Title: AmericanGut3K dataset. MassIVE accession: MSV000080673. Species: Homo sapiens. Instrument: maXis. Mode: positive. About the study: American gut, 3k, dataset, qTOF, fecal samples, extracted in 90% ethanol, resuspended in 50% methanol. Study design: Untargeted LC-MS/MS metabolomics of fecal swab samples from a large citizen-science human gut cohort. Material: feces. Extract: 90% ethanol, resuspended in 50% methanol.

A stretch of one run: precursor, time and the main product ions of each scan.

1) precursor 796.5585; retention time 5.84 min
796.553 (999), 688.875 (173), 748.051 (161), 793.515 (158), 330.231 (154), 348.995 (119), 564.054 (119), 107.083 (108), 652.427 (108), 403.850 (92), 437.202 (92), 677.030 (92), 120.078 (88), 434.221 (88), 657.040 (88), 684.964 (84), 359.815 (81), 465.178 (81)

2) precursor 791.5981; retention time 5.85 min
791.589 (999), 117.091 (806), 233.178 (709), 413.230 (629), 118.097 (580), 789.003 (580), 638.838 (564), 234.171 (548), 235.154 (548), 395.039 (532), 255.134 (516), 299.060 (484), 755.023 (467), 207.913 (451), 316.017 (435), 560.974 (435), 238.145 (419), 215.025 (403)

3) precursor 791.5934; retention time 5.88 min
791.597 (999), 751.391 (290), 558.142 (282), 117.091 (274), 375.105 (266), 318.867 (250), 515.368 (250), 520.275 (250), 773.539 (242), 529.018 (226), 225.213 (201), 233.171 (201), 357.236 (201), 737.065 (185), 524.376 (177), 735.045 (177), 531.038 (169), 747.020 (169)

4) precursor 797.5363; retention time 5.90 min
795.544 (999), 752.688 (34), 795.217 (34), 622.452 (33)

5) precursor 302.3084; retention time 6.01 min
302.306 (999), 299.080 (113), 109.067 (93), 159.123 (72), 106.085 (67), 187.027 (67), 141.128 (62), 121.062 (54), 282.280 (54), 285.272 (54), 142.077 (49)

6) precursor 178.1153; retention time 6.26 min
152.074 (999), 119.040 (866), 128.952 (866)

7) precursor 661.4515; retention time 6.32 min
227.202 (999), 661.444 (870), 659.478 (703), 658.477 (675), 228.205 (254), 642.449 (240), 641.441 (227), 182.119 (185), 111.071 (176), 435.015 (171), 159.127 (153), 383.152 (134), 133.087 (130), 639.689 (130), 311.288 (116), 659.415 (116), 228.893 (102), 347.256 (102)

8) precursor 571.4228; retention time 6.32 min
227.201 (999), 571.431 (201), 89.061 (174), 553.398 (150), 228.204 (126), 533.004 (94), 101.070 (86), 157.119 (80), 331.237 (80), 554.453 (80), 133.087 (75), 213.163 (67), 242.281 (64), 281.071 (64), 335.221 (62), 554.384 (62), 554.571 (62), 134.087 (59)

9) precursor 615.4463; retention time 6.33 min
227.201 (999), 229.919 (264), 597.414 (259), 597.064 (236), 267.945 (227), 615.451 (217), 288.827 (190), 80.946 (162), 606.399 (130), 227.929 (125), 445.231 (120), 182.993 (111), 351.858 (111), 87.044 (106), 164.956 (106), 352.888 (106), 164.031 (97), 243.941 (92)

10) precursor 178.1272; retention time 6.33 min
91.053 (999), 119.072 (908), 98.986 (749), 89.057 (681), 151.965 (522)

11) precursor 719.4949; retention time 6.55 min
719.496 (999), 421.226 (146), 242.290 (89), 188.139 (86), 389.297 (62), 342.092 (54), 703.428 (54), 715.898 (51)

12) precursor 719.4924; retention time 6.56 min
719.490 (999), 677.433 (210), 246.116 (101), 132.101 (99), 387.036 (94), 667.172 (94), 165.015 (91), 242.283 (91), 309.198 (89), 596.962 (74), 202.876 (67), 541.223 (62), 164.913 (59), 378.925 (59), 698.538 (57), 717.456 (57), 421.217 (54), 234.895 (52)

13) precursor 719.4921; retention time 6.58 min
719.494 (999), 245.185 (121), 183.099 (91), 284.133 (85), 304.002 (85), 100.949 (82), 519.146 (76), 414.924 (73), 566.105 (67), 451.291 (64), 241.221 (61), 419.265 (61), 659.317 (61), 103.072 (58), 656.949 (54), 716.543 (54), 459.236 (51), 677.476 (51)

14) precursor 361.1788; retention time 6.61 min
361.178 (999), 233.078 (111), 199.079 (91), 234.856 (60), 139.109 (57), 271.016 (52), 327.120 (52)

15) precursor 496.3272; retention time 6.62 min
496.329 (999), 117.091 (330), 186.125 (215), 157.110 (160), 403.152 (144), 486.823 (118), 494.549 (118), 163.146 (111), 165.928 (111), 104.108 (104), 485.350 (104), 89.060 (95), 348.293 (91), 81.033 (85), 332.721 (85), 494.446 (85), 327.219 (82), 387.130 (82)

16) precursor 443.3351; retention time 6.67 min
443.334 (999), 371.225 (93), 425.347 (93), 87.043 (90), 421.851 (82), 342.213 (76), 441.325 (73), 282.277 (71), 307.688 (68), 425.309 (68), 217.103 (65), 229.041 (65), 308.248 (62), 441.239 (62), 214.177 (59), 427.308 (54), 404.978 (51), 408.989 (45)

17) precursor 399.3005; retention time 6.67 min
399.304 (999), 299.171 (218), 347.939 (141), 199.078 (121), 266.928 (103), 368.275 (97), 119.018 (77), 101.098 (74), 138.159 (68), 154.965 (68), 245.933 (65), 255.130 (65), 164.929 (59), 329.958 (59), 375.170 (59), 243.097 (56), 377.155 (56), 366.135 (53)

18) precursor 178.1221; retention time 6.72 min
178.124 (999), 119.047 (156), 172.979 (97), 91.056 (68)

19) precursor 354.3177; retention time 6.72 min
331.300 (999), 354.316 (410), 107.053 (214), 131.091 (214), 273.000 (134), 97.047 (117), 236.943 (117), 332.274 (117), 316.673 (110), 135.080 (107), 335.285 (107), 101.040 (96), 113.080 (96), 183.052 (96), 329.876 (90), 350.320 (90), 117.073 (86), 260.738 (83)

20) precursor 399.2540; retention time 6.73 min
299.160 (999), 399.257 (865), 299.088 (535), 380.313 (381), 376.990 (360), 248.007 (350), 236.967 (268), 115.957 (257), 244.117 (247), 110.101 (227), 300.170 (227), 384.355 (227), 381.990 (206), 137.063 (175), 397.229 (175)

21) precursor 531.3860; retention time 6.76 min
531.391 (999), 155.109 (108), 177.098 (91), 207.104 (85), 348.129 (72), 140.069 (69), 309.186 (69), 320.041 (69), 529.379 (69), 508.880 (65), 528.427 (62), 451.372 (59), 220.121 (55), 242.286 (55), 511.416 (55)

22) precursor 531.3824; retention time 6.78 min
531.387 (999), 511.766 (49), 103.074 (35), 488.247 (32), 528.446 (32), 256.239 (30), 510.917 (26), 80.947 (24), 133.085 (23), 178.998 (23), 471.254 (23), 510.414 (22), 330.211 (21), 347.140 (21), 311.256 (20), 479.215 (20)

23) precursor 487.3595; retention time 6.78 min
487.359 (999), 373.109 (61), 174.032 (48), 399.260 (48), 117.087 (45), 426.186 (45), 128.108 (41), 389.244 (39), 485.290 (38), 483.084 (36), 485.045 (34), 483.154 (32), 467.358 (30), 283.271 (29)

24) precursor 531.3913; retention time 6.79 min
531.389 (999), 296.343 (133), 474.794 (130), 149.134 (120), 174.013 (101), 133.971 (94), 175.036 (94), 231.214 (91), 266.821 (91), 230.997 (81), 257.078 (81), 116.920 (78), 226.080 (78), 255.237 (78), 127.150 (65), 263.236 (65), 413.249 (65), 475.965 (65)

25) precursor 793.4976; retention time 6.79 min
793.488 (999), 790.608 (109), 342.945 (99), 336.181 (96), 747.455 (96), 353.278 (89), 789.543 (89), 789.491 (86), 234.175 (83), 722.963 (83), 355.280 (77), 429.018 (77), 587.336 (77), 451.315 (73), 332.843 (70), 585.408 (70), 230.133 (67), 421.229 (67)

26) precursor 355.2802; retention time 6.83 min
355.282 (999), 331.302 (162), 313.299 (62), 295.281 (61), 332.306 (50), 349.314 (43), 314.293 (36), 117.076 (35), 145.104 (35), 75.026 (31), 353.280 (26), 121.071 (24), 244.090 (24), 85.046 (23), 97.063 (22), 95.016 (20), 312.996 (19), 314.258 (19)

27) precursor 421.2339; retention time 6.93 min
421.235 (999), 321.152 (199), 221.050 (85), 89.058 (82), 155.065 (58), 419.077 (56), 419.239 (52), 187.018 (48), 245.033 (46), 143.069 (45), 366.134 (41), 339.197 (39), 385.190 (39), 322.152 (35), 146.976 (30), 325.268 (30)

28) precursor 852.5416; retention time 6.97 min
852.538 (999), 805.532 (458), 76.041 (226), 404.903 (190), 806.529 (184), 87.041 (167), 747.587 (167), 748.490 (155), 780.931 (155), 803.448 (155), 805.478 (155), 695.218 (149), 754.084 (149), 316.988 (137), 372.987 (137), 426.312 (137), 452.802 (137), 507.861 (131)

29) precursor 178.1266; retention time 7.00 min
178.123 (999), 119.050 (348), 120.080 (71)

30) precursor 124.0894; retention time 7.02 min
124.088 (999), 107.057 (50), 83.062 (41), 113.961 (38)

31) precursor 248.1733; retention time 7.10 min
124.087 (999), 206.139 (157), 125.094 (148), 126.914 (101), 233.149 (96), 152.988 (84), 107.967 (66), 190.114 (64), 203.133 (54), 246.241 (54)

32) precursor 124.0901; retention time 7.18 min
124.088 (999), 123.092 (142), 124.043 (63)

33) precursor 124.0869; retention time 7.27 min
124.086 (999), 84.063 (53)

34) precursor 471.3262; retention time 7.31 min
471.332 (999), 469.307 (133), 335.120 (90), 385.190 (68), 187.004 (63), 107.970 (61), 289.052 (61), 468.136 (55), 247.960 (52), 447.272 (52), 169.189 (50), 235.971 (50), 433.193 (50), 370.266 (48), 469.343 (48), 212.947 (44), 345.230 (44), 443.201 (44)

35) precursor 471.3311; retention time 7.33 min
471.326 (999), 251.045 (133), 469.318 (110), 113.127 (101), 275.063 (81), 221.892 (61), 151.039 (58), 395.192 (58), 210.932 (52), 356.037 (46)

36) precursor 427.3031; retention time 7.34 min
427.304 (999), 215.085 (103), 387.822 (103), 197.114 (91), 170.168 (87), 181.084 (75), 242.266 (75), 357.765 (72), 385.236 (53), 421.869 (53)

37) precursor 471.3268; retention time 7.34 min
471.327 (999), 469.294 (210), 387.818 (108), 235.974 (102), 320.792 (95), 386.796 (85), 146.111 (75), 239.113 (69), 281.137 (69), 465.923 (65), 469.094 (62), 449.946 (59), 436.278 (56)

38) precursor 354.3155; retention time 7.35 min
331.304 (999), 332.304 (308), 313.295 (248), 314.297 (133), 79.022 (110), 149.100 (104), 131.092 (101), 103.059 (81), 352.353 (76), 331.267 (74), 118.077 (68), 147.084 (68), 95.018 (67), 76.031 (52), 112.086 (52), 117.053 (52), 119.049 (52), 117.071 (50)

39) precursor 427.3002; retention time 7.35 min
427.306 (999), 270.983 (104), 336.324 (92), 311.296 (83), 408.423 (54)

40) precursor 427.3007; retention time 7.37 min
427.303 (999), 284.815 (122), 425.288 (60), 80.948 (50), 371.171 (48), 261.113 (45), 292.223 (45), 394.156 (39), 317.096 (32), 384.746 (32), 425.321 (32), 385.155 (30), 327.274 (29), 365.111 (26), 319.310 (24)

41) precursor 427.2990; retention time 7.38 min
427.303 (999), 425.294 (117), 425.246 (45), 391.227 (43), 336.784 (39), 155.016 (37), 406.276 (32), 308.998 (29), 410.324 (26), 303.155 (23), 425.370 (23)

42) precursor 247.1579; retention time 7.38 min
124.087 (999), 148.087 (298), 165.115 (151), 125.087 (132), 185.894 (86), 107.972 (71), 212.850 (65), 221.149 (63), 190.125 (61), 162.908 (55), 212.142 (52), 162.033 (48), 164.904 (40)

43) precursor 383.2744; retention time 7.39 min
383.277 (999), 381.332 (264), 143.010 (147), 199.142 (111), 363.314 (86), 85.098 (83), 300.889 (83), 256.825 (78), 203.128 (75), 276.988 (75), 131.044 (70), 128.105 (61), 224.880 (61), 344.802 (50), 283.264 (47)

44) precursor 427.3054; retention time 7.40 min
427.304 (999), 287.075 (82), 385.743 (65), 301.141 (63), 425.298 (63), 267.050 (61), 137.135 (58)

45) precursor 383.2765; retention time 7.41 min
383.274 (999), 381.321 (81), 159.116 (74), 338.351 (70), 288.847 (63), 87.048 (60), 117.069 (60), 237.185 (56), 144.070 (53), 225.852 (53), 318.876 (53), 381.264 (53), 114.012 (51), 361.026 (51), 172.093 (46), 312.848 (46), 350.174 (44), 241.122 (42)

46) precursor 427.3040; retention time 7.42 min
427.306 (999), 425.292 (116), 193.124 (81), 425.431 (79), 339.879 (76), 131.090 (64), 311.288 (62), 284.820 (59), 386.984 (52), 347.202 (49), 343.251 (44), 367.792 (44), 356.181 (42)

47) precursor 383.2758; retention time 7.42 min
383.276 (999), 143.014 (105), 381.327 (94), 129.049 (66), 158.037 (61), 87.046 (58), 331.968 (56), 381.184 (56), 151.096 (47), 365.245 (45), 315.046 (44), 338.339 (44), 161.129 (42), 175.096 (42), 142.941 (40), 160.924 (40), 277.257 (40), 95.087 (39)

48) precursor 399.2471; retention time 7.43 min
299.160 (999), 199.074 (664), 101.097 (234), 102.099 (193), 268.959 (125), 378.004 (112), 126.104 (95), 283.266 (95), 199.107 (91), 379.328 (88), 243.104 (85), 375.943 (85), 384.338 (81), 255.140 (78), 184.070 (75), 311.303 (75), 356.399 (71), 358.151 (68)

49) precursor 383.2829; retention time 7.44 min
143.014 (999), 77.005 (795), 286.836 (734), 365.221 (571), 337.068 (530), 381.333 (530), 255.208 (449), 359.011 (428), 381.293 (428), 335.838 (408), 267.162 (367), 275.128 (347)

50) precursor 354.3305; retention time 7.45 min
331.305 (999), 313.291 (235), 75.026 (152), 131.089 (152), 350.312 (148), 174.902 (113), 117.071 (97), 99.060 (90), 349.306 (90), 332.303 (83), 145.102 (65), 95.011 (62), 132.988 (62), 255.127 (62), 211.179 (60), 295.279 (60), 333.300 (60), 147.082 (58)

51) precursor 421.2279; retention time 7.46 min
421.233 (999), 321.142 (123), 223.123 (100), 146.982 (86), 372.813 (39), 363.076 (35), 99.113 (34), 221.060 (32), 107.060 (30), 123.037 (29), 171.136 (29), 419.080 (27), 419.172 (25), 322.142 (24), 381.810 (24), 195.117 (23), 364.836 (23), 377.341 (23)

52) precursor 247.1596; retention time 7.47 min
124.086 (999), 165.113 (170), 212.144 (123), 207.129 (90), 124.110 (86), 203.136 (79), 148.068 (77), 221.155 (77), 233.160 (71), 231.135 (68), 148.085 (66), 107.969 (64), 206.138 (53)

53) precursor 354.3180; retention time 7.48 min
331.303 (999), 354.320 (567), 313.288 (172), 332.307 (146), 117.073 (116), 131.089 (90), 77.004 (81), 99.060 (80), 293.281 (78), 333.306 (68), 331.240 (61), 121.069 (55), 145.102 (55), 349.296 (55), 329.879 (44), 114.081 (40), 165.099 (40), 85.047 (39)

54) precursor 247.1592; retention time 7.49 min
124.086 (999), 125.088 (110), 212.149 (53), 165.116 (42), 189.111 (42), 228.200 (40), 83.058 (39), 166.117 (37)

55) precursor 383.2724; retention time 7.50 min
381.322 (999), 225.264 (589), 322.100 (589), 97.068 (553), 143.014 (446), 121.037 (428), 192.101 (428), 381.422 (410), 131.086 (392), 239.122 (375), 342.976 (357), 311.295 (339), 268.850 (303), 193.082 (285), 321.170 (285), 358.208 (285)

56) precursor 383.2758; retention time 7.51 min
383.276 (999), 381.329 (154), 203.125 (120), 226.176 (101), 360.298 (95), 229.915 (92), 182.058 (83), 381.273 (80), 137.135 (77), 265.067 (74), 336.326 (74), 163.911 (52), 223.898 (52), 261.259 (52), 381.223 (52)

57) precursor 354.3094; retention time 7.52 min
331.300 (999), 354.313 (669), 131.090 (339), 314.290 (252), 147.086 (243), 313.293 (195), 349.309 (192), 77.006 (177), 117.075 (135), 251.277 (111), 310.316 (99), 333.109 (99), 121.074 (96), 97.046 (90), 179.029 (90), 338.313 (90), 125.091 (84), 129.071 (84)

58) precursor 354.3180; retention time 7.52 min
331.302 (999), 354.319 (416), 313.287 (248), 349.308 (162), 95.016 (112), 121.068 (91), 131.088 (91), 83.084 (89), 230.137 (85), 332.310 (67), 333.308 (67), 314.316 (63), 349.824 (59), 111.112 (57), 89.041 (55), 251.273 (53), 145.102 (51), 310.322 (49)

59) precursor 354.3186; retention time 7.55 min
331.302 (999), 354.320 (402), 313.291 (293), 83.087 (161), 131.093 (143), 322.766 (130), 349.307 (116), 332.298 (108), 147.081 (106), 161.093 (90), 75.027 (85), 113.077 (85), 76.025 (79), 285.255 (79), 89.043 (74), 118.078 (74), 311.273 (71), 313.263 (71)

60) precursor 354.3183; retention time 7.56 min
331.302 (999), 354.318 (322), 313.291 (205), 77.003 (140), 135.082 (135), 95.016 (133), 349.312 (130), 332.310 (115), 295.282 (112), 310.318 (75), 314.288 (71), 331.268 (67), 121.071 (62), 333.297 (62), 330.889 (57), 128.099 (55), 279.228 (54), 163.115 (52)

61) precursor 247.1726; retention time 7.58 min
124.087 (999), 125.090 (100), 165.114 (87), 221.147 (59), 120.089 (58), 83.085 (56), 107.060 (45), 148.085 (37), 189.115 (37), 231.173 (32)

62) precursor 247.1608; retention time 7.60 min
124.087 (999), 247.165 (202), 203.140 (175), 124.066 (87), 221.156 (74), 125.089 (66), 212.152 (60), 113.095 (58), 200.125 (49), 148.092 (47), 166.119 (45), 165.115 (41)

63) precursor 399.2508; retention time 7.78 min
299.161 (999), 399.246 (840), 199.073 (419), 300.166 (312), 200.076 (212), 101.098 (171), 143.006 (103), 223.841 (97), 221.148 (94), 382.404 (94), 397.297 (88), 351.807 (71), 83.086 (65), 133.090 (65), 166.079 (65), 299.766 (65), 397.228 (65)

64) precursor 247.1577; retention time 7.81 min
124.087 (999), 148.089 (168), 165.116 (103), 221.150 (102), 212.154 (55), 125.097 (53), 189.124 (53), 194.137 (53), 206.148 (53), 203.153 (50), 107.968 (44), 122.107 (32)

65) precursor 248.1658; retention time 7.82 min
124.087 (999), 125.087 (139), 206.147 (101), 165.113 (65), 230.142 (65), 148.086 (63), 222.155 (61), 230.116 (61), 200.948 (55), 216.889 (46), 149.090 (36), 163.987 (32)

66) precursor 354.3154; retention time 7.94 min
331.301 (999), 332.304 (411), 354.320 (297), 313.291 (252), 349.310 (245), 147.085 (195), 75.027 (147), 131.088 (126), 314.297 (124), 100.064 (121), 77.005 (114), 129.080 (105), 329.031 (105), 97.051 (102), 350.320 (95), 158.884 (88), 168.863 (88), 295.275 (88)

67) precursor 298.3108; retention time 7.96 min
298.314 (999), 256.266 (401), 296.299 (81), 275.228 (69), 140.150 (53), 190.095 (53), 271.902 (53), 257.266 (51), 282.282 (51), 256.217 (45), 275.262 (41)

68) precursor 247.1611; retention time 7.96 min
124.087 (999), 125.092 (273), 203.138 (151), 212.146 (149), 165.121 (132), 148.086 (95), 107.063 (72), 229.130 (70), 206.135 (68), 149.092 (64), 153.069 (58), 161.089 (58), 189.120 (56), 148.056 (52), 188.001 (50), 230.142 (39)

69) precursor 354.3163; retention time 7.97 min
331.305 (999), 354.320 (441), 77.006 (160), 313.293 (147), 147.086 (139), 99.061 (129), 131.090 (124), 113.083 (121), 331.912 (95), 141.167 (93), 192.016 (93), 310.312 (90), 153.168 (88), 127.086 (85), 200.075 (85), 217.201 (83), 315.308 (83), 95.015 (80)

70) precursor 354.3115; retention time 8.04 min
331.304 (999), 354.316 (289), 117.073 (225), 313.299 (225), 332.309 (217), 75.028 (138), 147.083 (112), 145.104 (99), 349.315 (92), 103.057 (81), 333.305 (81), 326.177 (70), 338.337 (70), 77.005 (64), 131.090 (64), 149.025 (59), 127.094 (53), 140.138 (52)

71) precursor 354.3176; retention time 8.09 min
331.304 (999), 354.322 (530), 313.291 (469), 295.284 (244), 332.309 (210), 75.026 (136), 95.013 (134), 147.086 (129), 333.305 (110), 285.270 (100), 79.021 (97), 76.026 (92), 77.007 (89), 352.356 (87), 314.293 (84), 117.081 (81), 349.316 (79), 334.306 (71)

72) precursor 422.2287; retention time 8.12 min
321.142 (999), 146.982 (857), 203.049 (337), 204.010 (326), 323.236 (316), 153.056 (285), 141.087 (265), 145.100 (255), 363.218 (245), 418.093 (245), 239.146 (194), 379.361 (194), 165.124 (183), 379.230 (183)

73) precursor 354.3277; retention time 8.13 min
331.302 (999), 131.089 (302), 77.007 (215), 95.015 (215), 349.315 (176), 117.073 (167), 75.027 (153), 332.303 (146), 314.294 (144), 313.291 (142), 295.267 (135), 165.095 (112), 333.304 (98), 331.823 (78), 350.322 (78), 111.062 (75), 139.155 (75), 219.171 (75)

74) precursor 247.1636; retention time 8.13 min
124.086 (999), 221.151 (129), 125.090 (62), 114.954 (60), 230.124 (54), 83.063 (39), 165.116 (39)
